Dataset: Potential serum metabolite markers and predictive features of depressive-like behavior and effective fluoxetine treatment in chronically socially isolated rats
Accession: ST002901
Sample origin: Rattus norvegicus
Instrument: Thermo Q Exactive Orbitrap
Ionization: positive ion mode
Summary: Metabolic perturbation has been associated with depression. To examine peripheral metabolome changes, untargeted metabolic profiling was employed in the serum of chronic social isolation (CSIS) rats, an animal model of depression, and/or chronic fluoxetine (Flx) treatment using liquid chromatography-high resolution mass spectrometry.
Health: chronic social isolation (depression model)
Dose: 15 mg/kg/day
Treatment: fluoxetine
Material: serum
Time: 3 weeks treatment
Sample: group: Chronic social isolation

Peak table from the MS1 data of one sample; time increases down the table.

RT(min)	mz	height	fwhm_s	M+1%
21.48	141.958	1.6e5	13	-
21.48	169.977	1.5e5	13	-
21.48	155.974	1.4e5	13	-
21.48	181.988	1.3e5	13	-
21.48	195.005	1.2e5	13	-
21.48	157.006	1.0e5	13	-
21.48	152.995	9.6e4	13	-
21.48	137.987	9.3e4	17	-
21.48	113.963	9.3e4	17	-
21.48	128.950	8.8e4	13	-
21.48	201.990	7.1e4	13	-
21.48	238.027	6.6e4	23	-
21.48	196.004	5.1e4	16	-
21.48	354.931	4.9e4	20	-
21.48	216.006	2.3e4	30	-
21.53	61.029	2.0e5	184	-
21.53	256.263	2.3e4	33	-
21.53	270.977	2.2e4	92	-
21.59	84.057	4.0e5	30	-
21.59	355.154	1.1e5	30	19
21.59	152.107	2.6e4	201	-
21.64	118.086	1.3e6	39	-
21.64	123.055	7.5e5	20	-
21.64	102.055	2.8e5	164	-
21.64	84.044	1.5e5	247	-
21.64	125.107	1.3e5	721	-
21.64	208.060	9.0e4	768	-
21.64	167.045	5.0e4	356	-
21.64	82.945	3.3e4	66	-
21.70	114.066	5.2e5	59	-
21.70	135.003	1.2e5	132	-
21.70	83.069	6.8e4	62	-
21.70	115.054	2.1e4	105	-
21.81	90.091	6.3e5	29	-
21.81	148.097	3.2e4	310	-
21.91	72.081	3.1e5	26	-
21.97	83.058	4.0e5	46	-
22.02	123.055	6.2e5	30	-
22.02	107.967	4.0e4	79	-
22.08	174.135	7.1e5	20	7
22.08	157.108	3.2e4	16	-
22.08	81.042	3.0e4	39	-
22.08	197.128	2.2e4	66	-
22.24	105.042	8.1e5	46	-
22.24	84.057	3.9e5	23	-
22.30	188.978	4.7e4	23	-
22.30	184.017	4.1e4	20	-
22.30	143.958	3.6e4	20	-
22.30	98.961	3.4e4	26	-
22.30	215.983	3.2e4	26	-
22.30	230.005	2.6e4	16	-
22.35	139.988	1.1e6	26	5
22.35	184.985	8.8e5	23	5
22.35	199.001	8.0e5	23	7
22.35	181.014	6.9e5	23	8
22.35	226.012	4.2e5	23	7
22.35	182.022	8.9e4	23	-
22.35	111.020	5.8e4	26	-
22.35	202.994	3.9e4	23	-
22.35	156.990	3.9e4	23	-
22.35	166.999	2.7e4	13	-
22.35	127.050	2.6e4	224	-
22.35	82.065	2.3e4	201	-
22.35	142.991	2.1e4	13	-
22.41	141.113	2.6e5	39	-
22.41	320.217	2.1e5	20	16
22.41	131.533	7.8e4	26	-
22.41	143.981	6.6e4	23	-
22.41	140.995	6.0e4	26	-
22.41	157.974	3.1e4	20	-
22.41	132.531	2.4e4	23	-
22.46	130.159	5.1e5	66	-
22.46	84.057	3.9e5	13	-
22.46	163.030	5.7e4	642	-
22.46	123.091	2.1e4	13	-
22.52	118.086	1.2e6	39	-
22.52	60.056	3.0e5	56	-
22.52	114.091	2.8e5	72	-
22.52	72.081	2.4e5	277	-
22.52	89.071	7.1e4	604	-
22.52	83.052	6.8e4	59	-
22.52	158.096	6.8e4	281	-
22.52	168.076	2.9e4	43	-
22.52	394.299	2.4e4	99	-
22.57	392.286	2.1e4	274	-
22.74	185.983	5.6e4	20	-
22.74	140.985	4.1e4	23	-
22.74	83.040	3.9e4	72	-
22.74	251.159	3.6e4	30	-
22.74	199.999	3.5e4	26	-
22.74	221.092	2.6e4	436	-
22.79	132.102	6.1e5	26	-
22.79	189.073	7.2e4	152	-
22.79	124.058	5.8e4	340	-
22.79	123.091	2.5e4	63	-
22.85	60.045	2.8e5	175	-
22.85	402.901	4.5e4	36	-
22.85	243.017	3.9e4	40	-
22.85	110.521	3.2e4	13	-
22.85	165.112	2.2e4	43	-
22.85	153.032	2.1e4	296	-
22.90	216.006	7.4e4	40	-
22.95	110.020	1.4e6	13	-
22.95	139.988	1.3e6	13	-
22.95	224.011	1.2e6	30	7
22.95	196.016	1.1e6	20	5
22.95	180.989	8.6e5	20	6
22.95	141.958	8.1e5	16	-
22.95	328.914	7.3e5	13	12
22.95	180.021	7.3e5	23	3
22.95	153.011	7.1e5	20	-
22.95	181.014	6.8e5	13	-
22.95	169.977	5.8e5	20	-
22.95	181.988	5.7e5	13	17
22.95	155.974	5.6e5	20	-
22.95	195.005	5.0e5	20	4
22.95	141.983	4.9e5	13	-
22.95	137.987	4.4e5	16	-
22.95	157.006	4.1e5	23	-
22.95	113.963	4.0e5	16	-
22.95	128.950	3.8e5	16	-
22.95	200.996	3.8e5	13	-
22.95	152.995	3.7e5	16	-
22.95	186.980	3.5e5	13	-
22.95	342.930	3.2e5	13	-
22.95	130.086	3.1e5	26	-
22.95	196.004	2.3e5	20	-
22.95	111.984	2.1e5	20	-
22.95	331.914	2.1e5	13	-
22.95	201.990	2.1e5	36	-
22.95	287.888	2.0e5	13	-
22.95	175.119	1.9e5	20	-
22.95	97.968	1.9e5	13	-
22.95	103.955	1.8e5	13	-
22.95	137.000	1.6e5	20	-
22.95	147.112	1.6e5	13	-
22.95	213.982	1.4e5	33	-
22.95	209.946	1.3e5	40	-
22.95	228.007	1.2e5	13	-
22.95	155.990	1.1e5	20	-
22.95	172.956	1.0e5	26	-
22.95	179.014	1.0e5	23	-
22.95	301.903	9.9e4	10	-
22.95	131.533	9.8e4	30	-
22.95	89.506	9.7e4	13	-
22.95	105.953	8.9e4	16	-
22.95	109.022	8.3e4	13	-
22.95	326.919	8.0e4	13	-
22.95	129.958	7.2e4	20	-
22.95	151.015	5.3e4	16	-
22.95	130.533	5.2e4	30	-
22.95	159.969	4.8e4	20	-
22.95	96.960	4.6e4	20	-
22.95	153.978	4.6e4	16	-
22.95	345.929	4.5e4	16	-
22.95	204.123	4.2e4	16	-
22.95	198.032	4.1e4	26	-
22.95	215.979	3.8e4	33	-
22.95	167.982	3.4e4	23	-
22.95	312.942	3.3e4	33	-
22.95	369.891	3.1e4	13	-
22.95	174.953	3.1e4	33	-
22.95	178.026	3.0e4	30	-
22.95	215.011	3.0e4	16	-
22.95	114.947	2.7e4	16	-
22.95	98.512	2.6e4	20	-
22.95	254.093	2.1e4	247	-
22.95	173.984	2.1e4	16	-
23.01	118.086	1.3e6	66	-
23.01	222.016	8.0e4	30	-
23.01	194.021	4.7e4	30	-
23.01	194.037	3.8e4	26	-
23.01	318.886	2.6e4	30	-
23.06	130.159	5.2e5	40	-
23.06	84.057	4.2e5	33	-
23.06	238.027	1.5e5	33	-
23.06	238.111	7.8e4	227	-
23.06	372.940	3.1e4	26	-
23.06	164.066	2.3e4	131	-
23.12	240.101	2.6e4	33	-
23.12	250.972	2.2e4	36	-
23.17	83.080	3.5e4	49	-
23.23	75.092	1.3e5	20	-
23.23	234.927	2.7e4	76	-
23.23	232.988	2.1e4	13	-
23.34	102.055	2.4e5	16	-
23.34	77.070	3.1e4	584	-
23.40	100.079	2.7e4	33	-
23.45	163.133	2.3e4	227	-
23.51	84.081	1.0e6	310	-
23.51	90.091	6.4e5	69	-
23.51	114.066	4.6e5	39	-
23.51	60.056	3.6e5	72	-
23.51	151.096	2.4e5	551	-
23.51	251.185	6.0e4	53	-
23.51	226.164	3.2e4	109	-
23.51	193.973	2.2e4	106	-
23.56	88.076	1.1e6	504	-
23.56	64.016	9.4e5	141	-
23.56	123.055	7.6e5	122	-
